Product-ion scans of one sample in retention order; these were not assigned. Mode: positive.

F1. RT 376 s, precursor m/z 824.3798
212.1021 ... 230
217.0818 ... 95
229.1540 ... 999
230.1581 ... 95
288.1189 ... 161
376.1468 ... 88
440.2491 ... 582
441.2554 ... 134
473.1662 ... 247
491.1754 ... 496
492.1781 ... 159
534.2159 ... 282
562.2103 ... 297
647.3033 ... 178

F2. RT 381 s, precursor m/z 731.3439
116.0703 ... 102
133.0871 ... 236
177.1118 ... 152
183.1479 ... 110
212.1010 ... 194
227.0988 ... 120
229.1547 ... 999
230.1596 ... 176
245.1114 ... 235
246.1148 ... 121
344.1853 ... 115
440.2522 ... 311
536.2682 ... 117
583.3229 ... 202

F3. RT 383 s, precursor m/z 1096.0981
212.1046 ... 78
229.1557 ... 128
245.1156 ... 289
337.2237 ... 78
344.1817 ... 999
345.1858 ... 135
472.2422 ... 95
506.2243 ... 100
524.2135 ... 78
537.2965 ... 103
583.3206 ... 181
926.5064 ... 182
948.4709 ... 107
949.4586 ... 84

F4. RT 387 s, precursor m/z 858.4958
245.1203 ... 32
308.2007 ... 45
314.1862 ... 37
342.1794 ... 54
360.1935 ... 43
376.2235 ... 71
409.2483 ... 56
473.2757 ... 999
474.2781 ... 314
475.2827 ... 41
537.3014 ... 36
572.3419 ... 58
638.3510 ... 76
848.4619 ... 32

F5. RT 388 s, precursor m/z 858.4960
229.1530 ... 34
342.1837 ... 57
344.1779 ... 42
376.2228 ... 71
391.2310 ... 40
409.2472 ... 33
473.2753 ... 999
474.2776 ... 289
475.2744 ... 42
572.3421 ... 65
638.3488 ... 89
639.3582 ... 42
848.4460 ... 64
849.4573 ... 33

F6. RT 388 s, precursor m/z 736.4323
133.0859 ... 88
147.1032 ... 51
177.1123 ... 69
183.1534 ... 43
199.0919 ... 44
221.1394 ... 56
229.1541 ... 101
244.1276 ... 88
245.1202 ... 43
307.1248 ... 211
406.1960 ... 999
407.1994 ... 210
623.3140 ... 91
693.3865 ... 61

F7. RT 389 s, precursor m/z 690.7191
133.0856 ... 516
177.1112 ... 314
195.1080 ... 128
211.1083 ... 136
212.1018 ... 188
227.0672 ... 312
229.1539 ... 698
245.1134 ... 999
343.1894 ... 199
406.1978 ... 148
440.2619 ... 158
455.2677 ... 187
583.3253 ... 260
638.3490 ... 171

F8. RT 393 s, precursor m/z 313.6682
100.1133 ... 32
116.0720 ... 134
149.0688 ... 35
178.0603 ... 101
206.0557 ... 482
207.0601 ... 38
230.1371 ... 37
231.1259 ... 53
240.1012 ... 35
267.1043 ... 33
273.1346 ... 999
274.1332 ... 238
275.1411 ... 36
301.1302 ... 184

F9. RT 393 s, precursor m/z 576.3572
101.0635 ... 175
120.0796 ... 165
133.0873 ... 999
134.0888 ... 180
147.1052 ... 236
173.0975 ... 173
177.1141 ... 873
191.1240 ... 165
199.0921 ... 238
211.1421 ... 157
217.1293 ... 211
221.1385 ... 183
235.1514 ... 226
539.3039 ... 208

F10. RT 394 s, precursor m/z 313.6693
116.0706 ... 80
136.0750 ... 32
178.0613 ... 175
183.1488 ... 39
188.0427 ... 48
195.0928 ... 31
205.0716 ... 56
206.0552 ... 341
207.0597 ... 57
217.0726 ... 37
273.1344 ... 999
274.1367 ... 224
275.1340 ... 42
301.1304 ... 151

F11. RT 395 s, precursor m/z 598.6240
102.0676 ... 174
133.0852 ... 916
134.0901 ... 151
177.1116 ... 999
183.1485 ... 205
187.1136 ... 146
190.1214 ... 138
191.1271 ... 208
199.0952 ... 191
221.1373 ... 415
229.1513 ... 207
283.1688 ... 133
326.2076 ... 146
345.1819 ... 145

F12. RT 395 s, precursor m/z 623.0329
273.1341 ... 134
289.9427 ... 74
331.9555 ... 146
351.9596 ... 82
393.9709 ... 214
413.9759 ... 148
415.9735 ... 136
455.9881 ... 184
475.9933 ... 211
477.9883 ... 412
540.0062 ... 999
541.0096 ... 113
558.0177 ... 334
623.0315 ... 890

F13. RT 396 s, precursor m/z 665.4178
129.0907 ... 117
131.0726 ... 177
133.0858 ... 999
147.1010 ... 136
173.1147 ... 106
177.1125 ... 574
191.1275 ... 234
195.1220 ... 122
221.1391 ... 165
229.1571 ... 143
235.1525 ... 109
244.1294 ... 213
283.1734 ... 173
377.2179 ... 93

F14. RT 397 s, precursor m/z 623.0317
273.1333 ... 81
289.9437 ... 96
331.9533 ... 120
351.9601 ... 88
393.9701 ... 224
413.9759 ... 151
415.9732 ... 162
455.9863 ... 213
475.9935 ... 219
477.9888 ... 429
540.0067 ... 999
541.0060 ... 139
558.0176 ... 335
623.0328 ... 987

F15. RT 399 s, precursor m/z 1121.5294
229.1549 ... 39
230.1180 ... 54
245.1111 ... 35
344.1758 ... 57
365.2243 ... 48
373.1680 ... 33
583.3325 ... 38
594.3133 ... 107
595.3315 ... 63
596.3299 ... 36
827.4093 ... 34
1104.4923 ... 85
1105.4941 ... 107
1121.5164 ... 999

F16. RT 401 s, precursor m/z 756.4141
133.0871 ... 999
147.1056 ... 276
176.0391 ... 384
177.1135 ... 766
201.1234 ... 329
227.1035 ... 186
229.1175 ... 274
230.1144 ... 203
247.0728 ... 433
264.1028 ... 324
344.1838 ... 334
375.1326 ... 247
472.1506 ... 292
490.1616 ... 515

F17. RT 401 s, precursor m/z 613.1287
124.0787 ... 138
131.0710 ... 136
133.0853 ... 999
146.0943 ... 159
147.1013 ... 295
173.1139 ... 163
177.1109 ... 879
178.1133 ... 165
180.1070 ... 153
191.1270 ... 197
199.0936 ... 192
229.1563 ... 145
235.1533 ... 193
297.1877 ... 141

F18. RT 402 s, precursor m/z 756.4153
129.1018 ... 281
133.0866 ... 561
176.0381 ... 999
177.1128 ... 570
201.1230 ... 370
219.0811 ... 267
229.1196 ... 361
244.0924 ... 282
247.0759 ... 681
264.1017 ... 452
344.1798 ... 217
375.1359 ... 310
490.1602 ... 732
603.2440 ... 234

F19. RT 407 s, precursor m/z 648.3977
102.0692 ... 173
124.0814 ... 166
129.0905 ... 165
131.0909 ... 183
133.0859 ... 999
146.0952 ... 126
147.1029 ... 182
153.1022 ... 215
177.1122 ... 769
191.1276 ... 250
199.0955 ... 126
221.1389 ... 199
239.1401 ... 147
244.1279 ... 437

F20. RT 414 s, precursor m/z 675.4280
124.0796 ... 28
133.0864 ... 197
146.0924 ... 29
147.1026 ... 40
173.1011 ... 35
177.1123 ... 148
180.1062 ... 25
191.1290 ... 54
197.1275 ... 26
217.1261 ... 23
221.1390 ... 29
545.2921 ... 44
656.3249 ... 29
673.3490 ... 999

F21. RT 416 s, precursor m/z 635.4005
117.0909 ... 97
129.0900 ... 129
131.0885 ... 129
133.0860 ... 999
147.1003 ... 183
153.1040 ... 124
168.1075 ... 150
173.1001 ... 144
173.1096 ... 149
177.1124 ... 960
180.1071 ... 134
191.1271 ... 287
199.0928 ... 131
221.1383 ... 215

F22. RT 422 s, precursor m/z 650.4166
129.0909 ... 130
131.0881 ... 144
133.0859 ... 999
146.0952 ... 188
147.1014 ... 245
173.0995 ... 149
173.1161 ... 136
177.1124 ... 776
191.1270 ... 304
195.1120 ... 123
212.1024 ... 168
229.1539 ... 303
235.1526 ... 182
440.2503 ... 150

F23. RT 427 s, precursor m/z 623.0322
133.0859 ... 97
289.9444 ... 58
331.9535 ... 116
351.9595 ... 75
393.9691 ... 246
413.9770 ... 156
415.9693 ... 124
455.9876 ... 180
475.9929 ... 191
477.9893 ... 367
540.0062 ... 949
541.0090 ... 121
558.0182 ... 322
623.0327 ... 999

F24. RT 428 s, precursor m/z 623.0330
133.0854 ... 111
177.1130 ... 78
331.9542 ... 98
351.9599 ... 93
393.9719 ... 226
413.9776 ... 166
415.9722 ... 159
455.9872 ... 221
475.9937 ... 228
477.9888 ... 418
540.0064 ... 999
541.0097 ... 107
558.0184 ... 359
623.0323 ... 938

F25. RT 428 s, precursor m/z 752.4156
129.0945 ... 246
133.0858 ... 999
177.1115 ... 909
191.1260 ... 301
200.1022 ... 397
201.1242 ... 539
229.1184 ... 248
231.0792 ... 589
244.0927 ... 394
248.1042 ... 297
298.1018 ... 246
359.1396 ... 247
456.1603 ... 250
474.1657 ... 719

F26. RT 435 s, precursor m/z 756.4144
131.0877 ... 206
133.0858 ... 999
173.1040 ... 186
176.0386 ... 308
177.1122 ... 953
191.1287 ... 442
201.1222 ... 217
205.1428 ... 185
229.1193 ... 316
231.0806 ... 208
235.1532 ... 246
244.0909 ... 390
375.1313 ... 217
490.1561 ... 342

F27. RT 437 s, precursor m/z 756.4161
129.0905 ... 180
131.0876 ... 171
133.0860 ... 999
147.1031 ... 306
173.1196 ... 199
176.0389 ... 286
177.1124 ... 711
178.1142 ... 159
191.1277 ... 294
201.1227 ... 178
231.0785 ... 183
235.1564 ... 164
247.0751 ... 210
490.1588 ... 233

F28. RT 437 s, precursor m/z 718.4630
101.0608 ... 112
129.0923 ... 139
131.0706 ... 120
131.0896 ... 103
133.0856 ... 999
138.0945 ... 123
147.1008 ... 310
173.1165 ... 160
177.1112 ... 661
191.1261 ... 320
199.0934 ... 102
205.1467 ... 104
221.1407 ... 136
235.1535 ... 136

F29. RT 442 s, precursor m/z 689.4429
103.0764 ... 103
129.0904 ... 181
131.0894 ... 107
133.0862 ... 999
146.0939 ... 149
147.1010 ... 336
153.1039 ... 95
173.1161 ... 138
177.1115 ... 617
191.1274 ... 341
199.0941 ... 105
221.1375 ... 145
224.1298 ... 99
235.1549 ... 143

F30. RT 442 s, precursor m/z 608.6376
133.0853 ... 999
147.1022 ... 320
168.1061 ... 140
173.0934 ... 129
173.1183 ... 239
175.1151 ... 158
177.1123 ... 809
191.1281 ... 387
199.0941 ... 234
206.1338 ... 143
209.1285 ... 131
221.1360 ... 154
235.1510 ... 218
253.1578 ... 134

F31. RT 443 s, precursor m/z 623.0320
289.9457 ... 70
331.9559 ... 110
351.9631 ... 86
393.9710 ... 187
413.9767 ... 128
415.9730 ... 134
455.9890 ... 208
457.9875 ... 62
475.9944 ... 200
477.9910 ... 398
540.0051 ... 999
541.0090 ... 111
558.0165 ... 340
623.0303 ... 891

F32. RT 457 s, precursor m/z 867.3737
117.0922 ... 25
136.0774 ... 28
177.1150 ... 37
183.1481 ... 29
191.1299 ... 53
215.1411 ... 25
229.1565 ... 47
244.1290 ... 32
437.1899 ... 264
438.1945 ... 48
453.1660 ... 999
454.1700 ... 302
455.1668 ... 152
456.1725 ... 25

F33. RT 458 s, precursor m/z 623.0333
289.9439 ... 65
331.9557 ... 114
351.9604 ... 78
393.9706 ... 218
413.9777 ... 134
415.9735 ... 151
455.9879 ... 204
457.9835 ... 75
475.9916 ... 205
477.9904 ... 404
540.0062 ... 999
541.0089 ... 151
558.0162 ... 368
623.0320 ... 957

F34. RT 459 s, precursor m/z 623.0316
289.9433 ... 89
331.9561 ... 113
351.9608 ... 88
393.9710 ... 197
413.9775 ... 118
415.9720 ... 144
455.9883 ... 221
457.9842 ... 62
475.9946 ... 234
477.9893 ... 357
540.0059 ... 948
541.0085 ... 118
558.0176 ... 322
623.0331 ... 999

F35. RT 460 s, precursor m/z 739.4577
129.1012 ... 104
133.0846 ... 111
176.0374 ... 415
177.1113 ... 105
191.1267 ... 96
219.0796 ... 235
247.0755 ... 999
248.0777 ... 165
268.1667 ... 101
314.1562 ... 100
332.1641 ... 554
360.1583 ... 712
361.1637 ... 125
437.1965 ... 260

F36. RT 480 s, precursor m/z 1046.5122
212.1008 ... 54
245.1105 ... 182
274.0962 ... 83
384.1308 ... 85
392.2190 ... 67
393.2057 ... 57
440.2559 ... 74
530.2460 ... 58
538.1439 ... 58
583.3248 ... 93
823.0807 ... 63
828.4510 ... 62
926.5132 ... 62
1046.5107 ... 999

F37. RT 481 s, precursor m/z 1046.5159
201.1228 ... 62
245.1149 ... 97
246.1363 ... 52
272.1206 ... 55
275.1061 ... 51
292.1108 ... 73
344.1822 ... 55
355.1625 ... 70
583.3256 ... 59
665.2429 ... 57
706.4693 ... 53
734.1977 ... 51
926.5059 ... 55
1046.5159 ... 999

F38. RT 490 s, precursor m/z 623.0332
331.9528 ... 135
351.9587 ... 71
353.9570 ... 52
393.9706 ... 203
413.9786 ... 131
415.9744 ... 144
455.9848 ... 160
457.9821 ... 70
475.9932 ... 210
477.9888 ... 377
540.0063 ... 999
541.0067 ... 126
558.0167 ... 303
623.0316 ... 925

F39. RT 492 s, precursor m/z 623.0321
289.9437 ... 60
331.9544 ... 108
351.9608 ... 91
393.9704 ... 250
413.9802 ... 141
415.9727 ... 123
455.9884 ... 202
457.9810 ... 69
475.9938 ... 220
477.9906 ... 369
540.0073 ... 999
541.0104 ... 139
558.0172 ... 306
623.0334 ... 975

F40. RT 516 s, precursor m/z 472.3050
117.9908 ... 57
136.0828 ... 62
163.0834 ... 74
170.0589 ... 63
172.0808 ... 53
212.0904 ... 61
261.0141 ... 54
262.1131 ... 67
263.0697 ... 54
277.1031 ... 56
300.0746 ... 52
454.2932 ... 72
455.2920 ... 110
472.3011 ... 999

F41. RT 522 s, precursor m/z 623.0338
289.9418 ... 51
331.9549 ... 111
351.9604 ... 89
393.9709 ... 228
413.9779 ... 125
415.9719 ... 138
455.9870 ... 194
475.9936 ... 226
477.9894 ... 386
478.9889 ... 51
540.0055 ... 982
541.0084 ... 121
558.0182 ... 350
623.0316 ... 999

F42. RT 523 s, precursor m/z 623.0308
331.9533 ... 157
351.9605 ... 72
393.9708 ... 208
413.9798 ... 171
415.9734 ... 131
455.9878 ... 206
457.9864 ... 62
475.9957 ... 212
477.9891 ... 387
478.9921 ... 69
540.0062 ... 999
541.0098 ... 117
558.0171 ... 320
623.0324 ... 999

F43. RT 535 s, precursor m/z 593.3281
131.0921 ... 73
133.0458 ... 56
133.0701 ... 60
199.0678 ... 57
210.1235 ... 68
310.3142 ... 96
311.3011 ... 73
319.1542 ... 60
326.1795 ... 56
351.2070 ... 71
374.1367 ... 55
507.1492 ... 67
559.5320 ... 56
593.3313 ... 999

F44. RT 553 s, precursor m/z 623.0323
289.9437 ... 75
331.9540 ... 119
351.9600 ... 86
393.9713 ... 230
413.9777 ... 183
415.9715 ... 142
455.9865 ... 195
457.9837 ... 63
475.9936 ... 211
477.9891 ... 387
540.0058 ... 999
541.0082 ... 132
558.0162 ... 321
623.0313 ... 964

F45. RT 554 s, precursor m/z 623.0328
289.9431 ... 71
331.9546 ... 97
351.9598 ... 97
393.9719 ... 218
413.9763 ... 148
415.9733 ... 129
455.9869 ... 190
457.9837 ... 59
475.9939 ... 226
477.9891 ... 366
540.0058 ... 999
541.0093 ... 102
558.0175 ... 320
623.0319 ... 934

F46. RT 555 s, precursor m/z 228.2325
102.0943 ... 49
115.0543 ... 80
116.1059 ... 29
124.0818 ... 31
125.0901 ... 27
148.0910 ... 75
155.1665 ... 36
167.0636 ... 32
168.0651 ... 52
181.0965 ... 31
183.0924 ... 999
184.0929 ... 114
184.1784 ... 29
228.2340 ... 335

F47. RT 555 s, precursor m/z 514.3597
106.0875 ... 55
135.1150 ... 64
256.2639 ... 999
257.2617 ... 175
283.1282 ... 66
283.2623 ... 614
284.2665 ... 248
331.2123 ... 53
332.2134 ... 64
389.2497 ... 129
445.2744 ... 54
447.3001 ... 59
505.3336 ... 85
512.5037 ... 812

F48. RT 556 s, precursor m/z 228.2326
102.0946 ... 48
107.0544 ... 60
142.0656 ... 61
148.0839 ... 150
149.0822 ... 56
168.0811 ... 50
181.0385 ... 51
181.0993 ... 115
182.0803 ... 53
183.0919 ... 999
184.0944 ... 111
188.1071 ... 57
189.1169 ... 57
228.2338 ... 495

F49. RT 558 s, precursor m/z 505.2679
95.0899 ... 24
107.0857 ... 26
123.1161 ... 92
124.1130 ... 244
136.0523 ... 999
137.0551 ... 44
138.0504 ... 354
162.0691 ... 80
170.0625 ... 78
218.1280 ... 71
237.2005 ... 24
287.1424 ... 22
290.1866 ... 40
461.2759 ... 37

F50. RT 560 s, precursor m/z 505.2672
123.1199 ... 100
124.1110 ... 156
125.0945 ... 47
125.1205 ... 42
130.0662 ... 43
136.0526 ... 999
137.0580 ... 53
138.0487 ... 282
171.0701 ... 45
211.0838 ... 42
230.1575 ... 39
444.3509 ... 45
461.2705 ... 76
462.2756 ... 39

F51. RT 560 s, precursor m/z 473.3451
121.0642 ... 43
135.1203 ... 41
137.0616 ... 35
139.0704 ... 44
201.1271 ... 37
209.1140 ... 43
215.1466 ... 45
220.1768 ... 40
265.1468 ... 64
276.1045 ... 60
338.2347 ... 36
429.6817 ... 38
471.2797 ... 60
473.3449 ... 999

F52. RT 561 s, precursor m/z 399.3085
146.0529 ... 57
153.0714 ... 41
195.1738 ... 40
199.1087 ... 40
201.1008 ... 55
234.1145 ... 41
236.1301 ... 50
255.1322 ... 50
291.1740 ... 127
336.2281 ... 122
337.2311 ... 82
397.1728 ... 46
397.2371 ... 89
399.3090 ... 999

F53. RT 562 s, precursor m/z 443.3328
95.0905 ... 50
109.1042 ... 50
213.0600 ... 45
241.0803 ... 50
247.1267 ... 45
266.1321 ... 44
273.1520 ... 54
279.0954 ... 44
285.1513 ... 45
292.1086 ... 91
310.1211 ... 188
311.1209 ... 67
339.1826 ... 48
443.3331 ... 999

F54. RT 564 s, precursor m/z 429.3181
95.0844 ... 70
137.1265 ... 49
165.1333 ... 45
167.1060 ... 46
171.0159 ... 207
172.0125 ... 63
237.1421 ... 52
249.1619 ... 55
270.1748 ... 49
274.2698 ... 48
319.2952 ... 48
387.2137 ... 69
427.2232 ... 86
429.3202 ... 999

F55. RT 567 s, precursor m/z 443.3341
132.1048 ... 40
133.0624 ... 26
143.0903 ... 18
186.0372 ... 18
213.0675 ... 82
228.9977 ... 18
266.1279 ... 114
268.0663 ... 22
292.1031 ... 46
299.0799 ... 21
310.1160 ... 103
325.2124 ... 20
441.3187 ... 46
443.3318 ... 999

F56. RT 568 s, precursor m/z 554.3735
117.0904 ... 254
215.1348 ... 126
245.1155 ... 171
273.1697 ... 134
296.2932 ... 110
313.2031 ... 150
331.2163 ... 207
371.1072 ... 111
371.2194 ... 109
390.2544 ... 128
447.2833 ... 333
505.3328 ... 165
551.6300 ... 187
554.3768 ... 999

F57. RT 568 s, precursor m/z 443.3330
99.0453 ... 21
133.0642 ... 46
185.0697 ... 43
197.0630 ... 22
229.0633 ... 34
241.0634 ... 25
266.1278 ... 106
267.1349 ... 40
292.0961 ... 36
295.1291 ... 23
310.1154 ... 109
311.1251 ... 45
327.1329 ... 29
443.3357 ... 999

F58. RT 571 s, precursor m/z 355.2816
97.1032 ... 89
101.0434 ... 68
113.0630 ... 64
115.0583 ... 87
119.0544 ... 177
133.0715 ... 122
149.0631 ... 118
169.0911 ... 68
198.0975 ... 57
249.0317 ... 69
308.1327 ... 106
353.1636 ... 63
353.2186 ... 69
355.2808 ... 999

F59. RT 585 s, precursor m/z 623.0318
289.9436 ... 51
331.9540 ... 102
351.9604 ... 84
393.9717 ... 185
413.9770 ... 145
415.9724 ... 142
455.9868 ... 210
457.9832 ... 52
475.9933 ... 217
477.9906 ... 371
540.0071 ... 999
541.0097 ... 116
558.0183 ... 289
623.0318 ... 950

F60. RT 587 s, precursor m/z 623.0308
289.9431 ... 73
331.9538 ... 128
351.9579 ... 97
393.9697 ... 233
413.9752 ... 149
415.9719 ... 140
455.9869 ... 205
457.9825 ... 56
475.9930 ... 238
477.9896 ... 438
540.0056 ... 999
541.0076 ... 124
558.0153 ... 358
623.0309 ... 996

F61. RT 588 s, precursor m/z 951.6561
115.0788 ... 53
230.1105 ... 41
291.1481 ... 48
327.1456 ... 57
500.1728 ... 47
582.2734 ... 47
588.3036 ... 43
597.2739 ... 40
820.4253 ... 47
951.6538 ... 999

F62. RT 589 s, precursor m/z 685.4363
111.0770 ... 12
132.1022 ... 11
172.1140 ... 12
175.0973 ... 14
175.1305 ... 11
177.1096 ... 28
227.1222 ... 14
246.1231 ... 12
327.1990 ... 12
440.2069 ... 12
552.3212 ... 19
553.3430 ... 25
608.3840 ... 11
685.4317 ... 999

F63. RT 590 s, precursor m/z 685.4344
496.2672 ... 6
497.2672 ... 12
553.3342 ... 6
609.3942 ... 6
629.4070 ... 6
683.4006 ... 7
685.4309 ... 999

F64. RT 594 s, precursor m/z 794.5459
132.1027 ... 204
136.0617 ... 65
439.1995 ... 108
495.2635 ... 751
496.2694 ... 265
497.2712 ... 51
551.3284 ... 896
552.3322 ... 336
553.3316 ... 85
607.3877 ... 999
608.3924 ... 354
609.3938 ... 76
663.4519 ... 744
664.4543 ... 352

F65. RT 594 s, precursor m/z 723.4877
439.2052 ... 73
440.2063 ... 28
495.2656 ... 458
496.2687 ... 127
551.3283 ... 463
552.3319 ... 168
553.3315 ... 39
607.3911 ... 331
608.3931 ... 147
609.4016 ... 35
663.4536 ... 173
664.4590 ... 71
685.4351 ... 999
686.4406 ... 248

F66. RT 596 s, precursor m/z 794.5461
132.1030 ... 192
136.0618 ... 51
439.2020 ... 127
495.2669 ... 784
496.2683 ... 231
551.3273 ... 999
552.3320 ... 409
553.3362 ... 99
607.3925 ... 903
608.3926 ... 478
609.4021 ... 127
663.4517 ... 793
664.4548 ... 299
665.4661 ... 79

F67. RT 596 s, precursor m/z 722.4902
439.2015 ... 148
440.2052 ... 41
495.2651 ... 854
496.2667 ... 277
551.3275 ... 897
552.3309 ... 299
553.3323 ... 56
607.3900 ... 680
608.3928 ... 253
609.3945 ... 51
663.4512 ... 336
664.4574 ... 126
685.4326 ... 999
686.4399 ... 59

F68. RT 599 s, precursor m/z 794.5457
132.1021 ... 221
439.2048 ... 117
440.2097 ... 44
495.2642 ... 664
496.2687 ... 224
551.3284 ... 999
552.3325 ... 346
553.3386 ... 46
607.3901 ... 980
608.3925 ... 363
609.3965 ... 93
663.4523 ... 607
664.4559 ... 277
665.4636 ... 55

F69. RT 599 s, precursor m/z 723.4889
439.2019 ... 95
495.2647 ... 519
496.2683 ... 169
497.2741 ... 30
551.3276 ... 592
552.3309 ... 230
553.3371 ... 48
607.3909 ... 456
608.3946 ... 184
609.3963 ... 45
663.4531 ... 248
664.4558 ... 116
685.4346 ... 999
686.4398 ... 243

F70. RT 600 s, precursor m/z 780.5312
116.0717 ... 76
118.0866 ... 154
439.2021 ... 75
495.2652 ... 793
496.2688 ... 236
551.3273 ... 999
552.3307 ... 320
553.3317 ... 79
607.3903 ... 869
608.3955 ... 367
609.4023 ... 83
663.4553 ... 558
664.4551 ... 274
665.4662 ... 82

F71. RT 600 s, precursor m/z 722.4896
439.2022 ... 176
495.2649 ... 999
496.2689 ... 299
497.2704 ... 52
551.3279 ... 987
552.3312 ... 338
553.3362 ... 62
607.3905 ... 734
608.3931 ... 290
609.3947 ... 65
663.4515 ... 389
664.4547 ... 159
685.4339 ... 884
686.4395 ... 58

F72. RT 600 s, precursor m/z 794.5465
132.1017 ... 191
439.2021 ... 82
495.2654 ... 763
496.2679 ... 200
497.2735 ... 43
551.3266 ... 999
552.3314 ... 307
553.3353 ... 55
607.3893 ... 978
608.3940 ... 367
609.3982 ... 64
663.4515 ... 625
664.4543 ... 313
665.4539 ... 103

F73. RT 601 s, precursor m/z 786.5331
123.0929 ... 30
124.0864 ... 999
125.0830 ... 265
126.0820 ... 31
439.2021 ... 34
495.2646 ... 150
496.2650 ... 52
551.3289 ... 219
552.3292 ... 84
607.3919 ... 173
608.3897 ... 93
663.4524 ... 97
664.4605 ... 57
665.4557 ... 32

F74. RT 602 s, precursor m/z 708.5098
383.1362 ... 37
439.2017 ... 214
440.2012 ... 116
495.2621 ... 999
496.2671 ... 311
497.2746 ... 34
551.3254 ... 872
552.3283 ... 232
553.3337 ... 63
607.3887 ... 615
608.3917 ... 266
663.4524 ... 268
664.4625 ... 124
665.4527 ... 60

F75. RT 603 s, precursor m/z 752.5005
439.2019 ... 121
495.2639 ... 921
496.2649 ... 348
497.2717 ... 90
551.3251 ... 989
552.3268 ... 385
553.3320 ... 73
607.3889 ... 999
608.3912 ... 483
609.3983 ... 117
663.4532 ... 429
664.4504 ... 245
685.4292 ... 308
686.4390 ... 103

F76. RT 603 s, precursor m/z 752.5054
439.1998 ... 150
495.2633 ... 777
496.2729 ... 156
497.2725 ... 119
498.2769 ... 63
551.3262 ... 999
552.3293 ... 295
553.3351 ... 86
607.3900 ... 496
608.3913 ... 272
663.4566 ... 403
664.4554 ... 214
665.4525 ... 58
685.4387 ... 115

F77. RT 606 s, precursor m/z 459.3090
119.0953 ... 42
291.0801 ... 37
417.3175 ... 40
441.3094 ... 33
457.3477 ... 784
459.3058 ... 999

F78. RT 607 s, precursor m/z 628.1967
223.0638 ... 734
224.0633 ... 135
225.0443 ... 468
285.0108 ... 500
286.0082 ... 130
299.0624 ... 694
300.0649 ... 180
303.0196 ... 177
355.0710 ... 999
356.0732 ... 302
357.0717 ... 187
359.0296 ... 269
360.0322 ... 143
371.1050 ... 167

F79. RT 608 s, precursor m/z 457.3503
121.1039 ... 41
123.1189 ... 37
135.1193 ... 35
161.0945 ... 39
168.9978 ... 35
185.0358 ... 37
187.1466 ... 42
193.0875 ... 34
223.0728 ... 38
227.0836 ... 37
265.0952 ... 35
457.3515 ... 999

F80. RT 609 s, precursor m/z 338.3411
100.0794 ... 47
134.0932 ... 48
189.0663 ... 40
195.0887 ... 125
206.0852 ... 50
212.0386 ... 40
224.1281 ... 999
225.1348 ... 144
226.1417 ... 56
236.0928 ... 41
255.1365 ... 67
292.1478 ... 46
294.1743 ... 84
336.2528 ... 440

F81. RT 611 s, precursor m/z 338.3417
109.1041 ... 90
119.0866 ... 64
127.1114 ... 49
135.0981 ... 49
149.1329 ... 50
153.1271 ... 49
195.0954 ... 87
224.1293 ... 999
225.1334 ... 201
292.1573 ... 62
293.1844 ... 49
294.1671 ... 56
336.1952 ... 138
336.2518 ... 256

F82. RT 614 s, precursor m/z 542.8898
156.0634 ... 315
157.1227 ... 999
158.1241 ... 191
177.0844 ... 342
215.1687 ... 235
283.2599 ... 160
313.1989 ... 185
331.2563 ... 129
370.2539 ... 175
371.2504 ... 264
411.2663 ... 129
482.3867 ... 228
487.3237 ... 140
540.5318 ... 217

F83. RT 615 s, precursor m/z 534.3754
157.1257 ... 488
281.2948 ... 297
282.2784 ... 999
295.1856 ... 191
299.3108 ... 343
403.2048 ... 793
404.2066 ... 217
459.2677 ... 474
460.2723 ... 216
515.3358 ... 191
516.3323 ... 170
531.3953 ... 248
531.4881 ... 235
532.3839 ... 158

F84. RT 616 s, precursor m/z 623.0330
289.9471 ... 79
331.9540 ... 117
351.9621 ... 97
393.9702 ... 287
413.9765 ... 169
415.9740 ... 153
455.9887 ... 199
457.9835 ... 52
475.9946 ... 236
477.9895 ... 388
540.0068 ... 938
541.0099 ... 111
558.0156 ... 349
623.0331 ... 999

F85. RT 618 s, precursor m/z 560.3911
181.1206 ... 122
236.1283 ... 174
254.1405 ... 264
276.1201 ... 183
334.1277 ... 144
347.1411 ... 137
388.2535 ... 185
403.2027 ... 473
446.2445 ... 238
448.2638 ... 353
459.2672 ... 137
500.3776 ... 226
501.3705 ... 182
560.3891 ... 999

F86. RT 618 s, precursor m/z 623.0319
331.9542 ... 111
351.9603 ... 96
393.9714 ... 216
413.9769 ... 152
415.9723 ... 130
455.9856 ... 205
457.9874 ... 69
475.9948 ... 219
477.9886 ... 360
478.9900 ... 62
540.0052 ... 999
541.0074 ... 106
558.0159 ... 370
623.0309 ... 886

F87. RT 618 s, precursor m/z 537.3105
157.1194 ... 24
181.0809 ... 14
181.1240 ... 24
190.1233 ... 43
191.1265 ... 14
208.1319 ... 22
236.1345 ... 28
254.1367 ... 61
281.3026 ... 65
282.2829 ... 337
283.2825 ... 61
284.2942 ... 13
299.3100 ... 68
537.3149 ... 999

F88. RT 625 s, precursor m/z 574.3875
102.0930 ... 78
109.0985 ... 76
118.0883 ... 81
157.1221 ... 219
169.0475 ... 100
195.0659 ... 79
215.1583 ... 109
221.0420 ... 77
223.0624 ... 70
241.0745 ... 169
249.1049 ... 68
371.2418 ... 139
572.0330 ... 166
574.3907 ... 999

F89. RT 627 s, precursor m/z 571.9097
157.1243 ... 999
158.1262 ... 145
215.1653 ... 424
273.2069 ... 118
295.1897 ... 185
371.2377 ... 130
411.2727 ... 130
429.2829 ... 220
487.3224 ... 169
545.3615 ... 133
555.3570 ... 117
568.5670 ... 195
569.4249 ... 175
569.5667 ... 240

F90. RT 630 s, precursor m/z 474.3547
132.1049 ... 43
250.1076 ... 81
269.1831 ... 43
294.1719 ... 53
360.2102 ... 59
362.2307 ... 411
363.2304 ... 89
372.1423 ... 43
414.1953 ... 46
432.2112 ... 93
433.2059 ... 39
471.3612 ... 187
472.3736 ... 144
474.3555 ... 999

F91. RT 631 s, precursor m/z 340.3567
100.0727 ... 23
102.0929 ... 37
111.0803 ... 17
134.0946 ... 38
138.0540 ... 18
175.0807 ... 17
214.2141 ... 24
223.2137 ... 23
257.2663 ... 17
267.1998 ... 20
278.1443 ... 19
294.1728 ... 20
338.2830 ... 221
340.3568 ... 999

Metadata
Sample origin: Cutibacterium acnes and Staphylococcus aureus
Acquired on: maXis
Run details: extract: methanol-water (4:1); material: culture XAD16 extract; method: C18 reversed phase, maXis Q-TOF, ESI positive; strain: KPA171202 and JE2; setting: anaerobic; medium: BHI with XAD16; treatment: coculture
Title: C.acnes and S.aureus BHI coculture Pre XAD
